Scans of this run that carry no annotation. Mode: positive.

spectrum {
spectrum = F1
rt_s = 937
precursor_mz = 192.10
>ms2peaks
91.0551 [100.0]
}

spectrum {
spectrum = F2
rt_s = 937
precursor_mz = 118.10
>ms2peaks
55.9395 [12.6]
56.0467 [8.4]
58.0647 [100.0]
59.0752 [28.4]
59.9306 [22.0]
61.9260 [16.6]
71.9257 [9.5]
72.9354 [14.5]
76.9362 [11.1]
}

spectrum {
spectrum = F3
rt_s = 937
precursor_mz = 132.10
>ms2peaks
55.9321 [2.3]
61.9253 [10.7]
62.9287 [100.0]
63.9257 [4.8]
73.0285 [7.7]
84.0007 [8.3]
90.9019 [64.1]
103.9602 [32.5]
}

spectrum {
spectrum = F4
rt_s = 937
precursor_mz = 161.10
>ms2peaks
79.0568 [15.5]
115.0557 [9.3]
133.0674 [80.4]
145.0695 [31.5]
146.0834 [100.0]
161.1021 [66.3]
}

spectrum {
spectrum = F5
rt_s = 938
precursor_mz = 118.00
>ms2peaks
55.9337 [6.4]
57.9332 [1.6]
58.0644 [100.0]
59.0707 [12.3]
59.9307 [37.0]
61.9268 [21.3]
72.9366 [17.3]
76.9336 [22.4]
}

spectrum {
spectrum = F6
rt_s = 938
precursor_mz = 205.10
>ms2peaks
93.0703 [3.9]
123.0809 [100.0]
128.0605 [18.2]
149.0165 [29.5]
149.0293 [4.9]
}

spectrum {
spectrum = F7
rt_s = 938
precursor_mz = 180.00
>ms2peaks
94.9769 [23.4]
108.0812 [100.0]
132.0874 [27.6]
}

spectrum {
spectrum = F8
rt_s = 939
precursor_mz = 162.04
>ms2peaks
57.9346 [5.1]
58.9437 [3.4]
70.0663 [18.8]
72.0433 [7.6]
73.0276 [100.0]
98.9666 [8.9]
116.0696 [57.3]
131.0843 [5.1]
144.0752 [12.0]
146.0922 [5.4]
}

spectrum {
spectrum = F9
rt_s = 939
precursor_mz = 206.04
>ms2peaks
73.0286 [50.6]
124.0833 [66.0]
124.9662 [44.2]
160.0882 [100.0]
}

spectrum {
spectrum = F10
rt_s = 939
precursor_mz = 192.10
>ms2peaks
67.0513 [40.0]
105.0722 [100.0]
}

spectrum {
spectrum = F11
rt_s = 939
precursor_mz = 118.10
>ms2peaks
55.9322 [8.1]
58.0646 [100.0]
59.0711 [31.1]
59.9295 [12.2]
61.9261 [8.5]
71.9260 [8.1]
72.9387 [4.1]
76.9318 [21.2]
}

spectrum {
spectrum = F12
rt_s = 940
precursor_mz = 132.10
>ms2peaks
55.9368 [27.3]
61.9258 [10.8]
61.9321 [10.8]
62.9282 [100.0]
90.9033 [73.9]
103.9474 [4.6]
103.9548 [20.9]
103.9616 [23.2]
}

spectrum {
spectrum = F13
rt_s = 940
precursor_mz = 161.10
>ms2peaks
59.0494 [4.9]
91.0537 [6.1]
119.0882 [52.4]
132.0719 [14.7]
133.0723 [22.2]
161.1015 [100.0]
}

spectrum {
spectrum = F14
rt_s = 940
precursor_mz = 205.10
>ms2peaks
55.0535 [18.7]
67.0507 [25.8]
91.0530 [36.1]
122.9679 [21.0]
123.0782 [89.1]
123.0870 [41.9]
149.0305 [100.0]
}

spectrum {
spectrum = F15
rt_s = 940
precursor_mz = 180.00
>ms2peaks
52.9393 [70.0]
73.0351 [54.8]
108.0790 [100.0]
}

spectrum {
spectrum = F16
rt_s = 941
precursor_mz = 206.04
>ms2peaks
73.0262 [100.0]
123.0792 [77.9]
124.0871 [78.2]
160.1071 [29.6]
165.0746 [30.1]
}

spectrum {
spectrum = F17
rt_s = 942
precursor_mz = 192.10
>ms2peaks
59.9294 [29.2]
133.0659 [29.1]
175.0895 [100.0]
}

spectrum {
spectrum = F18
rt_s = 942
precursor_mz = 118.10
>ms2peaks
58.0646 [100.0]
59.0728 [35.6]
59.9309 [33.5]
61.9241 [7.7]
61.9278 [5.1]
71.9291 [2.8]
72.9357 [13.9]
76.9318 [44.7]
}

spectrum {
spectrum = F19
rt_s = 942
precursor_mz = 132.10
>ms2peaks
55.9379 [3.9]
61.9249 [4.1]
62.9284 [100.0]
88.9401 [9.8]
90.9018 [60.6]
102.9633 [5.3]
103.9524 [33.1]
}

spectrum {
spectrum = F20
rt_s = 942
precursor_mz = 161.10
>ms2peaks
73.9297 [23.6]
77.0331 [54.1]
89.0386 [12.9]
105.0723 [35.1]
131.0610 [23.5]
133.0667 [15.8]
146.0847 [58.0]
161.0998 [100.0]
}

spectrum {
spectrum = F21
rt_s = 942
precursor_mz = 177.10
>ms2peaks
55.0552 [7.0]
56.9416 [2.4]
57.9343 [7.1]
59.9314 [14.5]
65.0392 [11.4]
67.0537 [15.4]
94.8987 [80.5]
100.9614 [18.9]
116.0610 [6.7]
121.0915 [13.8]
121.1063 [3.4]
131.0877 [7.2]
135.9247 [100.0]
149.0206 [22.9]
149.0312 [3.8]
}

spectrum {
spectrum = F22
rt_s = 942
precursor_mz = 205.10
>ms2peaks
73.9506 [7.6]
95.0836 [17.2]
123.0802 [100.0]
145.1002 [10.6]
149.0243 [97.1]
}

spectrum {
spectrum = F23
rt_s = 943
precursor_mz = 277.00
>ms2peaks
56.9645 [20.8]
81.0663 [12.4]
91.0565 [19.8]
113.0584 [7.3]
119.0850 [22.6]
147.1195 [16.7]
189.1331 [9.5]
206.9962 [39.7]
217.1978 [40.7]
217.8567 [30.6]
235.1748 [42.3]
259.2156 [100.0]
}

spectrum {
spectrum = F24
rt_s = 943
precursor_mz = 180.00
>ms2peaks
73.0322 [18.1]
96.8903 [20.9]
108.0776 [66.2]
138.9572 [75.0]
138.9714 [100.0]
}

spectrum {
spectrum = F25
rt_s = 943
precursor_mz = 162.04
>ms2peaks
57.9295 [16.4]
70.0642 [20.1]
73.0278 [100.0]
98.9615 [13.1]
116.0704 [81.4]
146.0862 [23.2]
}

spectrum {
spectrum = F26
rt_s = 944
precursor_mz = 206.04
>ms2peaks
73.0298 [33.2]
160.1061 [98.4]
165.0771 [100.0]
}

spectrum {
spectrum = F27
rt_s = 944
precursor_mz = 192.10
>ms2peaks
56.9635 [65.9]
59.9294 [76.1]
101.0551 [65.9]
122.0579 [48.3]
131.0052 [100.0]
}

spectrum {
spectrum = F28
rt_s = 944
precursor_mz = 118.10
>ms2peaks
55.9369 [7.9]
56.0489 [7.9]
57.9338 [15.0]
58.0641 [100.0]
58.9416 [8.1]
59.0717 [41.9]
59.9308 [34.9]
61.9255 [6.2]
63.9297 [6.3]
71.9273 [4.5]
72.9367 [26.3]
76.9310 [44.0]
89.9445 [15.0]
}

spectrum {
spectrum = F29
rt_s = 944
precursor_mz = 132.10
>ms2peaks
61.9253 [3.0]
62.9276 [100.0]
71.9303 [6.6]
72.9370 [2.2]
90.9036 [47.9]
102.9496 [2.6]
103.9514 [16.2]
103.9560 [20.1]
}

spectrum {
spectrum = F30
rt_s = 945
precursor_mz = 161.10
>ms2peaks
57.9306 [14.8]
105.0722 [49.9]
133.0609 [11.2]
146.0839 [100.0]
}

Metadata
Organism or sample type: Mus musculus
Instrument: ABI Sciex 5600 TripleTOF
Treatment: PCB126
Material: serum
Genotype: wild type
Sample: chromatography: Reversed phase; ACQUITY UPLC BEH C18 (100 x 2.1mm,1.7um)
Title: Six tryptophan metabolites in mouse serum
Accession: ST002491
